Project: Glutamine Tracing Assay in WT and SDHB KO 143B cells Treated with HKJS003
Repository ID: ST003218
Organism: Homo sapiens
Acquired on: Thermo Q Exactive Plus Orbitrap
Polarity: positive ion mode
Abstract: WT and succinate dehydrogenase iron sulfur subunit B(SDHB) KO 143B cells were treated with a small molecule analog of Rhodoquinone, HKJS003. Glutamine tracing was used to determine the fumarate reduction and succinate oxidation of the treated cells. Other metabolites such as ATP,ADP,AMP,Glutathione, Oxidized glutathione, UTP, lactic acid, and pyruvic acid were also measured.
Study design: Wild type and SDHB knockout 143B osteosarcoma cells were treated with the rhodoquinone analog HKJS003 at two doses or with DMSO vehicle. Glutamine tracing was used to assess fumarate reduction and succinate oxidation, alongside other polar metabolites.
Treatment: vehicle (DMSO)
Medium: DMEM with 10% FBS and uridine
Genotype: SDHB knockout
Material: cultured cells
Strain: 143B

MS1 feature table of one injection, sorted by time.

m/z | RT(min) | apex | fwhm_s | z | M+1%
198.185 | 15.32 | 2.1e4 | 7 | - | -
161.096 | 15.34 | 2.7e4 | 9 | - | -
117.139 | 15.34 | 2.5e4 | 12 | - | -
256.984 | 15.37 | 3.7e4 | 129 | - | -
399.014 | 15.37 | 3.4e4 | 17 | - | -
151.076 | 15.37 | 2.3e4 | 10 | - | -
85.065 | 15.39 | 2.4e4 | 15 | - | -
145.142 | 15.39 | 2.1e4 | 16 | - | -
74.095 | 15.41 | 1.2e5 | 7 | - | -
118.083 | 15.41 | 3.5e4 | 9 | - | -
83.050 | 15.41 | 2.9e4 | 16 | - | -
429.279 | 15.41 | 2.7e4 | 15 | - | -
273.960 | 15.41 | 2.4e4 | 23 | - | -
130.155 | 15.44 | 4.2e4 | 10 | - | -
163.033 | 15.44 | 2.7e4 | 9 | - | -
378.901 | 15.44 | 2.6e4 | 7 | - | -
230.139 | 15.44 | 2.6e4 | 15 | - | -
150.128 | 15.44 | 2.6e4 | 30 | - | -
122.060 | 15.44 | 2.5e4 | 20 | - | -
133.101 | 15.44 | 2.1e4 | 13 | - | -
187.144 | 15.44 | 2.0e4 | 22 | - | -
178.086 | 15.46 | 4.2e4 | 61 | - | -
225.149 | 15.46 | 3.3e4 | 12 | - | -
123.092 | 15.46 | 2.8e4 | 19 | - | -
133.105 | 15.49 | 3.0e4 | 45 | - | -
228.196 | 15.49 | 2.9e4 | 15 | - | -
100.040 | 15.49 | 2.9e4 | 57 | - | -
111.044 | 15.49 | 2.4e4 | 13 | - | -
181.031 | 15.51 | 3.2e4 | 25 | - | -
160.133 | 15.51 | 3.1e4 | 119 | - | -
99.045 | 15.51 | 2.7e4 | 20 | - | -
88.079 | 15.53 | 4.1e4 | 16 | - | -
166.098 | 15.53 | 3.2e4 | 29 | - | -
210.113 | 15.53 | 3.1e4 | 35 | - | -
226.937 | 15.53 | 2.9e4 | 33 | - | -
148.087 | 15.53 | 2.7e4 | 15 | - | -
313.176 | 15.53 | 2.7e4 | 17 | - | -
165.048 | 15.53 | 2.6e4 | 16 | - | -
192.062 | 15.53 | 2.4e4 | 12 | - | -
137.096 | 15.56 | 3.9e4 | 20 | - | -
150.078 | 15.56 | 2.5e4 | 12 | - | -
107.061 | 15.58 | 2.8e4 | 23 | - | -
200.201 | 15.58 | 2.6e4 | 38 | - | -
161.096 | 15.58 | 2.3e4 | 13 | - | -
127.112 | 15.61 | 3.2e4 | 39 | - | -
160.097 | 15.61 | 3.1e4 | 22 | - | -
239.164 | 15.61 | 2.4e4 | 17 | - | -
157.086 | 15.63 | 3.3e4 | 19 | - | -
142.098 | 15.63 | 3.0e4 | 16 | - | -
294.228 | 15.63 | 3.0e4 | 16 | - | -
186.124 | 15.63 | 2.4e4 | 6 | - | -
154.913 | 15.63 | 2.0e4 | 12 | - | -
111.021 | 15.66 | 3.1e4 | 10 | - | -
218.984 | 15.66 | 2.3e4 | 16 | - | -
172.112 | 15.68 | 2.7e4 | 36 | - | -
117.139 | 15.68 | 2.6e4 | 12 | - | -
214.099 | 15.70 | 3.3e4 | 35 | - | -
97.085 | 15.70 | 3.1e4 | 52 | - | -
169.122 | 15.70 | 2.9e4 | 28 | - | -
179.143 | 15.70 | 2.7e4 | 16 | - | -
185.184 | 15.70 | 2.4e4 | 26 | - | -
223.118 | 15.73 | 3.9e4 | 94 | - | -
250.051 | 15.73 | 3.0e4 | 6 | - | -
222.149 | 15.73 | 2.9e4 | 45 | - | -
153.077 | 15.75 | 3.0e4 | 23 | - | -
116.144 | 15.75 | 2.3e4 | 10 | - | -
220.206 | 15.78 | 3.5e4 | 29 | - | -
104.107 | 15.80 | 1.0e5 | 9 | - | -
377.229 | 15.80 | 2.3e4 | 16 | - | -
127.123 | 15.83 | 2.9e4 | 19 | - | -
135.117 | 15.83 | 2.6e4 | 55 | - | -
111.044 | 15.83 | 2.5e4 | 10 | - | -
313.176 | 15.83 | 2.5e4 | 17 | - | -
482.405 | 15.83 | 2.4e4 | 10 | - | -
283.227 | 15.85 | 3.4e4 | 6 | - | -
166.117 | 15.85 | 2.8e4 | 17 | - | -
184.986 | 15.85 | 2.4e4 | 13 | - | -
212.165 | 15.85 | 2.1e4 | 15 | - | -
358.234 | 15.87 | 4.0e4 | 33 | - | -
192.175 | 15.87 | 3.2e4 | 22 | - | -
394.353 | 15.87 | 2.8e4 | 23 | - | -
199.170 | 15.87 | 2.6e4 | 12 | - | -
148.076 | 15.87 | 2.3e4 | 7 | - | -
399.014 | 15.90 | 3.5e4 | 32 | - | -
383.218 | 15.90 | 2.9e4 | 28 | - | -
210.149 | 15.90 | 2.9e4 | 19 | - | -
84.064 | 15.90 | 2.7e4 | 32 | - | -
96.056 | 15.90 | 2.3e4 | 16 | - | -
118.091 | 15.92 | 5.2e4 | 109 | - | -
253.216 | 15.92 | 3.1e4 | 23 | - | -
137.984 | 15.92 | 2.9e4 | 22 | - | -
289.274 | 15.92 | 2.7e4 | 33 | - | -
139.112 | 15.92 | 2.5e4 | 13 | - | -
229.236 | 15.92 | 2.4e4 | 13 | - | -
239.201 | 15.95 | 3.6e4 | 94 | - | -
186.124 | 15.95 | 3.1e4 | 39 | - | -
228.196 | 15.95 | 2.8e4 | 17 | - | -
399.251 | 15.95 | 2.7e4 | 22 | - | -
131.165 | 15.95 | 2.5e4 | 29 | - | -
218.949 | 15.95 | 2.5e4 | 7 | - | -
179.107 | 15.95 | 2.4e4 | 10 | - | -
205.004 | 15.95 | 2.2e4 | 19 | - | -
126.078 | 15.97 | 5.3e4 | 155 | - | -
147.078 | 15.97 | 4.3e4 | 28 | - | -
298.020 | 15.97 | 2.6e4 | 13 | - | -
153.033 | 15.97 | 2.5e4 | 13 | - | -
234.918 | 15.99 | 3.5e4 | 134 | - | -
222.963 | 15.99 | 2.9e4 | 15 | - | -
285.200 | 15.99 | 2.9e4 | 38 | - | -
237.164 | 15.99 | 2.5e4 | 22 | - | -
151.112 | 16.02 | 3.1e4 | 16 | - | -
172.112 | 16.02 | 3.0e4 | 13 | - | -
120.066 | 16.02 | 2.5e4 | 17 | - | -
180.045 | 16.04 | 2.6e4 | 12 | - | -
165.091 | 16.04 | 2.4e4 | 10 | - | -
159.100 | 16.07 | 3.1e4 | 42 | - | -
74.095 | 16.12 | 1.4e5 | 35 | - | -
75.103 | 16.12 | 3.9e4 | 25 | - | -
175.090 | 16.12 | 3.4e4 | 45 | - | -
160.097 | 16.12 | 3.1e4 | 7 | - | -
196.118 | 16.12 | 2.7e4 | 36 | - | -
118.082 | 16.14 | 4.8e4 | 22 | - | -
180.067 | 16.14 | 2.9e4 | 12 | - | -
253.216 | 16.14 | 2.4e4 | 9 | - | -
378.901 | 16.14 | 2.1e4 | 9 | - | -
99.081 | 16.16 | 2.5e4 | 12 | - | -
142.098 | 16.19 | 2.7e4 | 13 | - | -
184.986 | 16.19 | 2.6e4 | 13 | - | -
172.112 | 16.19 | 2.4e4 | 10 | - | -
171.157 | 16.21 | 3.7e4 | 29 | - | -
214.981 | 16.21 | 2.9e4 | 86 | - | -
118.089 | 16.26 | 1.0e5 | 6 | - | -
429.279 | 16.26 | 3.1e4 | 17 | - | -
111.044 | 16.26 | 2.6e4 | 15 | - | -
163.033 | 16.28 | 2.7e4 | 30 | - | -
220.206 | 16.33 | 3.2e4 | 9 | - | -
258.939 | 16.36 | 3.4e4 | 36 | - | -
265.216 | 16.36 | 2.7e4 | 7 | - | -
213.112 | 16.36 | 2.5e4 | 7 | - | -
212.165 | 16.36 | 2.4e4 | 9 | - | -
246.170 | 16.38 | 3.0e4 | 13 | - | -
